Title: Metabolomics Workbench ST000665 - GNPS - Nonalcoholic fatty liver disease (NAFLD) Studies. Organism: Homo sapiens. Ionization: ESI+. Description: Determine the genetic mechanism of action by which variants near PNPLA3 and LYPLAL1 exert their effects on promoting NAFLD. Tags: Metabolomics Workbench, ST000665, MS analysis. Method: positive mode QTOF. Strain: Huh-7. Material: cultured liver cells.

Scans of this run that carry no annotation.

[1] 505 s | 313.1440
57.0730=5 65.0408=5 91.0564=74 118.0878=10 119.0860=7 149.0235=100 187.0346=4 205.0864=25 295.0981=19 296.2310=7

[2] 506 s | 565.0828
195.0358=26 268.9498=3 282.2777=5 310.3116=5 310.9963=5 327.3367=3 329.0081=12 353.0401=3 371.0548=100 565.0848=8

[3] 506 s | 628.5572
100.1132=8 327.2520=7 355.2837=32 383.3148=24 411.3491=5 439.3819=2 495.4360=3 523.4703=36 626.5591=2 628.5502=100

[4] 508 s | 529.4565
147.0461=13 165.0540=18 203.1053=9 221.1173=22 259.1708=30 335.1232=5 335.2197=14 469.0471=4 473.3976=12 529.4604=100

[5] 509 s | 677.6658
59.0635=6 184.0723=1 253.0853=1 579.5361=20 619.5422=4 619.6097=7 659.6373=2 659.6655=2 677.6622=100

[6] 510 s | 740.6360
395.3536=8 439.3432=8 453.3569=6 467.3725=45 495.4023=4 551.4982=19 593.5944=11 681.5191=4 705.5710=4 740.6331=100

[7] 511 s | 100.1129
53.0422=3 55.0577=100 83.0879=70 100.1153=50

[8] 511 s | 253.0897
59.0633=46 88.9383=3 114.9523=3 116.9688=74 134.9798=5 152.9899=2 195.0367=100 253.0887=11

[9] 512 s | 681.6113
59.0633=83 310.3096=11 339.2922=16 367.3243=14 552.3403=13 593.5994=16 594.6006=100 608.3861=16 631.5608=25 664.4597=55

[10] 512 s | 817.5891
116.9677=4 184.0735=100 185.0763=26 186.0778=8 195.0364=68 196.0405=5 253.0870=3 623.6183=9 799.6896=4 817.5818=15

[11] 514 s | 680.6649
59.0629=8 309.3268=11 310.3081=17 327.3351=12 381.3008=7 551.3220=9 593.5956=100 607.3947=14 663.4534=35 680.6646=93

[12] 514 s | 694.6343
311.3155=2 579.5331=100 594.5985=5 595.5981=15 631.6215=7 649.6260=3 694.6302=27

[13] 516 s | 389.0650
116.9682=32 134.9775=5 195.0363=100 371.0546=19 389.0631=6

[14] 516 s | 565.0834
116.9683=3 195.0361=24 268.9508=3 282.2808=4 310.3102=3 310.9983=4 329.0079=10 353.0458=3 371.0536=100 565.0831=8

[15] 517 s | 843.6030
116.9686=6 184.0731=29 185.0776=4 195.0361=100 196.0401=5 630.6336=2 658.5922=3

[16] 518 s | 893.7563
615.5900=9 625.5163=10 698.5708=10 699.5776=50 710.6026=12 749.5038=15 808.5815=100 834.6069=18 835.6697=9 893.7565=69

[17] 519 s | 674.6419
262.2528=7 264.2676=3 290.2837=29 308.2965=4 638.6220=9 656.6345=100 674.6384=63

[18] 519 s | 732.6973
59.0634=9 184.0739=39 195.0377=3 313.2741=3 591.5526=3 615.6282=3 632.6378=7 633.6364=30 674.6199=2 732.6977=100

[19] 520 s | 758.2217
184.0729=3 221.0831=3 281.0514=16 299.0622=2 341.0191=6 355.0707=6 415.0352=5 429.0887=8 503.1058=12 758.2216=100

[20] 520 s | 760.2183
184.0738=29 195.0361=3 281.0505=7 283.0507=5 371.0563=4 372.0580=3 431.0865=4 505.1085=8 566.0906=3 760.2219=100

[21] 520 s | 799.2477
217.0187=57 393.0390=3 411.0473=100 587.0583=7 605.0752=31 799.2486=16

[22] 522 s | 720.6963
59.0629=6 184.0724=3 309.3260=5 310.3108=5 338.3420=3 355.3670=5 579.5336=21 605.5497=6 621.6282=64 720.7054=100

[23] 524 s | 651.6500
59.0627=12 284.2971=1 285.2975=1 303.3091=1 309.3297=1 310.3102=2 327.3398=1 593.5978=5 633.6353=11 651.6506=100

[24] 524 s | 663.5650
264.2676=15 265.2714=9 278.2854=8 279.2879=7 495.2665=4 551.3195=3 607.3920=3 627.6216=10 645.6355=100 663.5629=9

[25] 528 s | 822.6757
184.0737=11 522.4300=1 523.3993=13 523.4714=1 549.4855=1 603.5327=7 681.5726=1 763.5588=1 773.6301=1 822.6732=100

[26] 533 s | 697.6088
59.0629=13 577.5213=1 580.5278=2 581.5574=2 582.5197=1 582.5451=5 599.4823=1 615.5742=4 634.6420=1 697.5995=100

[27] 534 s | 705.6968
59.0632=7 184.0732=21 185.0688=2 384.3647=2 435.2550=1 579.3583=5 590.5247=2 647.5593=5 647.6399=2 705.6972=100

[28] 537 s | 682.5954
383.3183=58 409.3262=24 409.3432=18 577.5192=55 609.3970=8 664.6566=10 665.4537=24 673.6178=16 673.6501=13 682.5988=100

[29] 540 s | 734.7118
59.0628=12 184.0734=74 435.3340=5 609.2570=14 627.2548=6 635.6329=16 635.6733=5 647.4608=24 699.6070=8 734.7131=100

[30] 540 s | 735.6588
59.0625=23 125.0018=2 184.0719=24 185.0687=2 185.0800=3 357.9800=5 636.6550=6 648.4374=2 648.4720=12 735.6577=100

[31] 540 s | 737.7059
264.2669=22 432.2803=5 450.3028=5 614.6081=6 614.6404=6 632.6324=100 650.6360=21 702.5819=15 720.5270=8 720.5864=6

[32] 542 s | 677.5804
265.2736=6 290.2859=12 291.2879=8 442.2929=7 579.5320=10 641.6409=13 648.4563=24 659.6506=100 660.5975=10 677.5806=29

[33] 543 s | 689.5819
59.0621=7 184.0727=2 195.0291=2 407.3688=2 511.3777=9 585.4631=3 591.4980=2 629.8466=2 672.5758=2 689.5878=100

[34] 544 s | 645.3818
195.0393=50 253.0953=49 481.1505=23 524.9814=100 526.2072=32 570.2833=25 601.2760=25 626.9921=29 627.6036=26 645.3848=23

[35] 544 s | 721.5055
59.0632=5 339.2877=4 340.2931=5 421.3650=5 422.3702=6 451.2175=5 580.5361=5 686.6130=24 704.6186=6 721.4978=100

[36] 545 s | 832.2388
184.0737=3 221.0840=4 281.0504=6 341.0179=3 355.0686=22 415.0323=2 429.0873=4 503.1085=4 577.1353=2 832.2368=100

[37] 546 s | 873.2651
59.0628=7 184.0746=4 617.9900=1 679.6733=1 688.6200=2 786.5899=1 814.6459=1 815.6176=1 815.6876=1 873.2628=100

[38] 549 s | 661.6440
346.3372=7 360.3524=7 626.6105=100 661.6508=10

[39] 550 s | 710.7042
59.0628=13 340.2956=6 411.3433=13 465.4013=7 493.4276=8 521.4548=9 652.6583=8 675.6185=31 693.6251=7 710.7112=100

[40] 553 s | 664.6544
264.2693=19 278.2837=6 282.2793=9 310.3087=6 549.4849=6 565.5648=58 629.5352=12 646.6457=56 647.5477=8 664.6518=100

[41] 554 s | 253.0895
59.0634=45 88.9374=2 114.9522=3 116.9684=73 134.9784=7 152.9894=3 195.0368=100 253.0921=9

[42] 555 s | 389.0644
116.9684=30 134.9787=5 152.9888=2 195.0364=100 371.0547=18 389.0639=7

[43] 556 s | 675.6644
360.3511=43 638.5767=5 640.6240=100 641.6920=7 642.0695=7 642.2852=13 642.4821=9 642.6710=7 658.6371=6 675.6613=8

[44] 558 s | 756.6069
100.1134=4 337.2416=20 355.2522=5 397.2936=3 416.3098=1 636.5175=1 696.5854=38 714.6075=1 754.1819=1 756.6055=100

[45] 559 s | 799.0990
217.0188=63 393.0395=3 411.0472=100 587.0636=4 605.0750=30 799.1039=15

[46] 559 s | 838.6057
419.2426=10 549.4908=3 680.6175=8 761.5060=9 773.5413=7 778.5879=100 779.5790=2 791.5463=5 838.6163=76

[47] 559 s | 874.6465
217.0184=51 575.5031=4 680.6198=100 874.6487=71

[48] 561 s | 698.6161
397.3309=4 411.3456=7 425.3620=16 439.3754=7 453.3914=5 509.4532=4 537.4852=6 565.5184=9 663.6226=14 698.6091=100

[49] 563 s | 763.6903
59.0629=12 184.0729=45 185.0757=8 463.3742=5 464.3815=5 578.5190=13 680.6245=6 681.6242=100 703.6041=6 763.6807=70

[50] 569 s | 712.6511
211.2082=2 239.2370=2 411.3465=4 439.3774=52 467.4079=41 495.4404=32 523.4719=32 551.5060=7 677.6375=2 712.6428=100

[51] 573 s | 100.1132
53.0412=4 55.0572=100 83.0876=68 100.1142=48

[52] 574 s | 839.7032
184.0725=3 566.4862=5 572.4682=5 594.5123=3 654.5491=3 762.5079=29 774.5389=20 792.5518=21 822.7029=4 839.6970=100

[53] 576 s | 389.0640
116.9686=30 134.9789=4 152.9896=2 195.0366=100 371.0556=18 389.0658=6

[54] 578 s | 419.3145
85.1028=26 116.9695=12 127.1471=17 149.0237=90 195.0327=39 275.1636=28 293.1737=21 314.9849=82 384.3233=24 419.3129=100

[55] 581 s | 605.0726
217.0178=100 411.0459=81 605.0744=10

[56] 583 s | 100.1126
53.0413=4 55.0574=100 83.0877=70 100.1144=51

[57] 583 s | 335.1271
59.0613=5 146.8770=9 149.0219=15 170.9935=5 209.0361=5 215.0607=7 228.9271=7 256.9624=8 275.8319=2 335.1253=100

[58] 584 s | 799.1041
217.0184=59 393.0387=2 411.0475=100 587.0601=7 605.0731=33 799.1036=20

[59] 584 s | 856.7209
397.2934=2 425.3230=3 537.4915=11 565.5280=2 761.5059=25 773.5375=11 791.5487=16 791.5981=2 821.5896=9 856.7156=100

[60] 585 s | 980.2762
281.0499=10 341.0091=4 355.0692=10 429.0911=3 503.1055=9 786.6052=4 921.6937=7 963.2359=5 963.7308=2 980.2804=100

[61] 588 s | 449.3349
59.0635=100 116.9693=20 195.0383=36 197.0366=12 254.9945=20 255.0057=12 328.8646=11 329.0745=11 360.9875=16 361.0532=12

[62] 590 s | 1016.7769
671.4919=17 671.5180=6 695.5144=20 821.6475=4 822.6339=9 822.6647=46 822.6984=17 999.7399=13 999.8192=3 1016.7703=100

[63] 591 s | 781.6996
59.0618=17 223.0441=6 476.3295=10 587.5473=10 721.4941=6 745.4495=10 746.6198=13 746.6401=16 764.6334=7 781.6970=100

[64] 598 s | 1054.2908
221.0868=6 281.0568=5 341.0193=3 355.0682=12 415.0551=5 429.0876=9 503.1006=4 859.9672=15 949.7454=11 1054.2980=100

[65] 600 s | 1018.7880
671.4925=3 671.5164=2 673.5216=15 695.4935=4 697.5240=3 823.6677=3 824.6840=25 873.6855=2 1001.7684=3 1018.7859=100

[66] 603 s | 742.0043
576.8405=2 577.8541=34 658.9222=1 659.9267=12 706.6822=1 742.0064=100

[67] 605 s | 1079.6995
195.0357=3 217.0266=2 253.0882=9 849.7061=6 876.7138=3 885.6692=100 975.7701=4 1061.9286=5 1061.9552=2 1079.6979=14

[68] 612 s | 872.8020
550.4880=18 572.4743=24 573.4853=100 575.5006=78 601.5175=74 602.5206=23 603.5281=55 604.5366=36 605.5403=42 855.7345=33

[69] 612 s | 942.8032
88.0771=2 339.2904=2 575.5123=1 577.5245=3 601.5229=2 603.5344=38 643.5291=12 939.7332=1 939.7981=1 942.8032=100

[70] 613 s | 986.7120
195.0362=2 901.7194=100 927.6925=2 928.7470=3

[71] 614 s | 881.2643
576.8007=17 577.8056=17 578.8148=12 579.8187=11 580.8255=7 581.8314=4 608.8611=13 609.8677=10 611.8805=7 881.2642=100

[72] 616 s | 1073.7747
116.9669=4 195.0362=89 851.6971=4 877.7225=4 878.7238=14 879.7285=46 903.7274=3 927.7512=4 928.7277=3 1073.7657=100

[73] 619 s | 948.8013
293.2261=8 311.2367=15 339.2886=16 601.5159=10 603.5291=100 625.5164=10 627.5321=16 649.5136=65 931.7686=45 948.7919=99

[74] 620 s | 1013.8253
59.0623=3 637.5031=2 928.7368=17 931.7851=2 953.7213=53 954.7075=7 955.7587=20 996.8190=2 1004.7806=2 1013.8180=100

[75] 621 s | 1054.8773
100.1129=4 195.0354=3 725.5721=3 827.7055=3 842.8340=3 860.9857=6 872.7991=3 953.7665=5 969.7256=15 1054.8698=100

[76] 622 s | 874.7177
550.4899=5 551.4932=5 573.4875=9 574.4927=25 575.5018=100 577.5122=3 603.5351=67 604.5392=44 605.5414=51 857.7562=11

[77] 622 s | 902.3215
575.5007=3 577.5107=3 596.8610=4 597.8626=65 598.8715=6 602.5164=3 603.5323=9 604.5302=3 613.8911=35 902.3229=100

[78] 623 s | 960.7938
613.5120=6 615.5305=4 625.5104=2 639.5461=3 651.5310=3 853.7177=4 878.7245=24 943.7997=5 954.7499=15 960.8033=100

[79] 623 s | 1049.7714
116.9672=5 195.0358=86 217.0206=3 853.7061=3 853.7387=3 854.7244=18 855.7288=63 903.7491=6 929.7838=3 1049.7706=100

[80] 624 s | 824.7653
524.4766=16 525.4787=14 549.4891=9 550.4906=26 551.4946=35 552.5076=9 553.5104=12 578.5196=14 579.5266=17 824.7584=100

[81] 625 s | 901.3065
576.5080=22 577.5150=34 578.5212=52 579.5277=42 600.5052=17 601.5154=100 602.5194=33 603.5337=43 604.5357=17 883.7673=23

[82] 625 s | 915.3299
59.0633=2 609.8660=5 610.8719=49 611.8788=50 612.8860=31 613.8914=12 614.8954=2 915.3310=100

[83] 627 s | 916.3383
609.8893=3 610.8730=19 611.8767=100 612.8832=93 613.8904=56 614.8951=8 913.3972=4 916.3336=95

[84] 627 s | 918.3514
611.9062=7 612.8833=37 613.8881=100 614.8966=36 615.5160=9 615.7072=2 615.8961=9 915.4045=5 918.3448=67

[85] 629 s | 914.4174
603.5303=3 604.5342=3 608.8588=11 609.8657=91 610.8726=100 611.8789=80 612.8856=51 613.8922=21 614.8943=4

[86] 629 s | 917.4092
610.9000=4 611.8790=24 612.8826=100 613.8891=77 614.8956=17 914.3971=4

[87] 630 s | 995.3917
88.0773=3 100.1124=6 375.2399=1 393.1800=1 604.5362=1 922.3056=5 922.3683=1 951.8144=1 992.6279=1 995.3977=100

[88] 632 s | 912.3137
589.5199=7 591.5360=6 603.5348=11 607.8534=22 608.8582=28 609.8653=23 610.8723=17 611.8788=11 612.8849=7 912.3167=100

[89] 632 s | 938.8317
591.5342=22 603.5331=76 615.5342=54 617.5495=81 625.5154=20 627.5331=27 629.5502=32 639.5336=100 653.5506=22 921.7923=82

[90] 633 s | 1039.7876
116.9685=4 195.0372=50 905.7643=4 957.7175=3 957.7862=53 981.7555=4 981.8038=11 986.7525=9 1004.7394=4 1039.7762=100

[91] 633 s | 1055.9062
184.0726=4 195.0355=9 421.2024=9 477.2635=8 477.2770=4 533.3160=9 757.6034=18 757.6637=4 785.6078=100 997.7565=3

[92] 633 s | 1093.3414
195.0362=100 931.7595=16 932.7558=10 932.7811=9 997.8082=14 1008.8162=14 1027.8607=14 1028.8440=12 1033.7833=8 1093.3390=84

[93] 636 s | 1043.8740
59.0625=3 603.5335=9 881.7556=6 908.7495=2 958.7919=57 983.6863=2 983.7574=100 984.7552=16 1008.7448=2 1043.8711=73

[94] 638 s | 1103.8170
195.0361=39 217.0175=4 907.7631=3 908.7692=22 908.8204=3 909.7739=100 1103.8159=68

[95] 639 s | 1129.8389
116.9678=7 195.0352=100 603.5208=4 902.8091=4 904.8300=4 907.7632=20 908.7548=3 909.7825=5 1129.8319=84

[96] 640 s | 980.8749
603.5329=23 604.5355=70 605.5381=58 630.5524=12 631.5550=11 655.5557=11 679.5605=15 680.5676=63 681.5704=76 963.8253=100

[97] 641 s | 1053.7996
116.9676=5 195.0360=100 907.7617=3 908.7739=3 1053.7983=88

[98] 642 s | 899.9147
237.0929=18 250.2530=23 340.2835=9 576.5040=100 578.5217=29 600.5204=18 600.6061=67 603.5505=29 626.5065=30 630.5508=24

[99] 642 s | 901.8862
339.2888=4 577.5153=12 578.5220=15 601.5170=8 602.5223=15 603.5343=100 604.5370=11 628.5414=5 884.7672=5 885.7850=5

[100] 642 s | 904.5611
265.2541=3 266.2568=2 578.5225=3 579.5245=2 603.5344=53 604.5370=100 605.5397=70 630.5536=2 887.7971=11 901.9218=3

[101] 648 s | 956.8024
603.5337=26 604.5378=66 605.5414=60 631.5583=27 632.5689=26 633.5723=27 655.5634=32 656.5686=90 657.5714=100 939.8259=81

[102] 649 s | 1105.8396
116.9682=4 195.0364=77 909.7893=3 910.7939=9 911.7872=52 935.7960=4 959.8077=3 960.8007=3 1105.8333=100

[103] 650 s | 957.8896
604.5341=44 605.5405=37 606.5421=25 632.5674=33 633.5716=41 634.5767=30 656.5688=34 657.5730=82 658.5764=100 940.8287=71

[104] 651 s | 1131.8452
195.0365=21 935.8021=3 936.8060=23 937.8078=100 1131.8344=65

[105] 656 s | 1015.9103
632.5670=4 658.5970=4 871.7556=7 871.7906=10 872.7916=21 909.8031=3 933.7831=5 940.8575=4 957.8599=5 1015.9231=100

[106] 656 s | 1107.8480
116.9681=3 195.0363=62 259.0653=10 867.8254=1 871.7667=34 935.7938=1 937.8046=1 962.8184=2 1107.8433=100

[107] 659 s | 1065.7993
100.1129=3 217.0184=7 871.7692=100 1065.7955=79

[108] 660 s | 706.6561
147.1197=4 184.0720=13 287.2771=6 301.2870=13 369.3527=100 383.3653=43 629.5273=5 647.5583=9 689.6215=13 706.6547=38

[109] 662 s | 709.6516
59.0627=42 133.0872=12 177.1124=7 195.0356=8 369.3472=11 371.3604=4 692.4255=9 700.9293=20 701.4305=7 709.6570=100

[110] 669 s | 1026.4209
59.0631=10 225.2010=5 615.9197=5 632.9186=6 633.9292=95 634.9333=61 759.0089=8 759.9944=7 901.3228=10 1026.4159=100

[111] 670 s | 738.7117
100.1133=41 309.2077=2 369.3489=9 370.3541=13 439.3552=2 549.4715=2 580.5387=3 703.5780=9 721.5851=4 738.7057=100

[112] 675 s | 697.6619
59.0625=39 259.2522=7 369.3499=47 370.3563=72 577.5247=6 582.5439=16 582.5777=8 593.9695=5 615.4885=7 697.6592=100

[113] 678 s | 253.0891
59.0633=44 88.9380=3 114.9530=3 116.9687=78 134.9791=7 152.9902=2 193.0026=2 195.0365=100 253.0894=11

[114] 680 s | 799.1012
217.0185=60 393.0361=3 411.0469=100 587.0635=4 605.0735=31 799.1019=16

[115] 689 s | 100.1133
53.0421=4 55.0574=100 83.0873=71 100.1133=54

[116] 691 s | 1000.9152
300.3217=1 589.5204=1 603.5331=11 629.5493=3 689.6459=1 701.6424=33 729.6818=1 983.0084=1 983.8788=2 1000.9191=100

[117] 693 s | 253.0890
59.0630=43 88.9373=3 114.9526=3 116.9685=78 134.9786=6 152.9891=3 193.0022=3 195.0364=100 253.0899=10

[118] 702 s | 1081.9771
59.0628=4 195.0362=1 844.9518=2 845.9581=17 888.0089=4 996.8956=1 1081.9834=100
